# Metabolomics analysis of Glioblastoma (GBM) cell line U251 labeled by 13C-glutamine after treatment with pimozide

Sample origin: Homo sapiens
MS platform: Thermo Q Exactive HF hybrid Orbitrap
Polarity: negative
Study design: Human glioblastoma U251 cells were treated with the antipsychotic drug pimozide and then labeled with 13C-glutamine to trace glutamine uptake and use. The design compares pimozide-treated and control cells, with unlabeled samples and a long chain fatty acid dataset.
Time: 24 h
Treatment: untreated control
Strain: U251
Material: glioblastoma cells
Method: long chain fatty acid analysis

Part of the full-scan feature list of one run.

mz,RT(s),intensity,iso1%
528.310,303,2.3e6,29
530.325,303,1.6e6,27
500.279,303,1.0e6,27
744.556,303,6.5e5,30
526.295,303,6.1e5,31
795.518,303,5.9e5,47
478.295,303,5.7e5,25
742.542,303,4.9e5,35
745.502,303,4.6e5,46
204.905,303,4.1e5,-
218.960,303,1.0e6,7
201.958,303,6.4e5,10
234.976,303,1.7e6,6
232.976,303,1.6e6,8
277.973,303,4.2e5,10
255.233,303,9.2e5,18
235.963,303,7.8e5,-
281.249,304,5.8e5,-
291.989,304,4.9e5,-
253.218,304,3.9e5,18
249.978,304,1.2e6,9
229.145,308,3.8e5,14
241.145,348,7.0e5,-
329.245,350,2.6e6,19
343.261,350,2.5e6,20
253.145,360,6.2e5,-
397.217,362,6.9e5,24
427.228,364,8.3e5,26
303.145,375,7.4e5,16
289.087,377,4.0e5,-
209.155,378,2.7e6,14
507.297,378,3.9e5,31
253.145,378,1.1e7,16
315.182,386,4.1e5,19
303.145,390,6.3e5,16
244.164,392,3.9e5,11
243.160,393,2.7e6,-
456.079,393,1.2e6,33
209.155,397,4.4e5,14
445.187,407,6.4e5,27
431.171,407,4.5e5,28
309.171,409,1.4e6,-
447.091,411,2.5e6,28
429.081,411,1.4e6,28
334.260,412,7.8e6,19
348.276,412,8.4e6,19
211.134,412,5.2e5,-
378.287,414,6.7e5,22
392.302,414,5.9e5,24
401.303,414,1.1e6,23
387.287,414,1.0e6,23
207.139,416,5.4e6,15
270.208,416,1.3e6,16
428.172,429,1.0e6,-
445.187,430,1.8e7,26
242.213,430,4.1e5,16
431.172,430,1.5e7,26
421.143,430,5.8e5,-
273.092,431,4.5e5,-
360.276,440,4.9e5,21
374.292,441,5.2e5,22
294.179,444,1.2e6,13
293.176,445,6.3e6,-
297.171,445,5.4e5,18
283.111,445,1.0e6,-
426.968,446,1.7e6,9
215.166,446,5.1e5,14
411.232,448,4.9e5,14
269.122,448,6.2e5,-
420.251,452,1.7e7,26
434.266,452,1.4e7,26
374.245,452,1.0e7,23
410.222,452,7.2e5,-
464.277,452,4.0e5,28
437.241,452,1.4e6,26
492.181,452,1.2e6,35
422.256,452,6.7e5,12
417.251,452,6.6e5,-
211.134,453,2.2e6,13
527.357,460,5.2e5,31
269.122,462,7.4e5,15
257.176,462,4.1e5,16
195.139,463,6.5e5,-
239.129,464,3.5e6,14
431.172,464,9.5e5,26
445.187,464,9.0e5,-
447.135,465,2.2e6,21
412.319,466,2.1e6,25
253.145,472,4.4e5,16
309.171,475,1.1e6,19
395.245,482,1.2e6,-
319.102,483,5.5e5,21
416.023,485,9.0e5,12
402.007,485,1.1e6,10
243.161,486,4.5e5,-
281.176,488,5.3e5,18
469.365,489,5.9e5,28
194.083,494,9.7e5,-
215.166,501,5.6e5,14
627.375,504,3.8e5,34
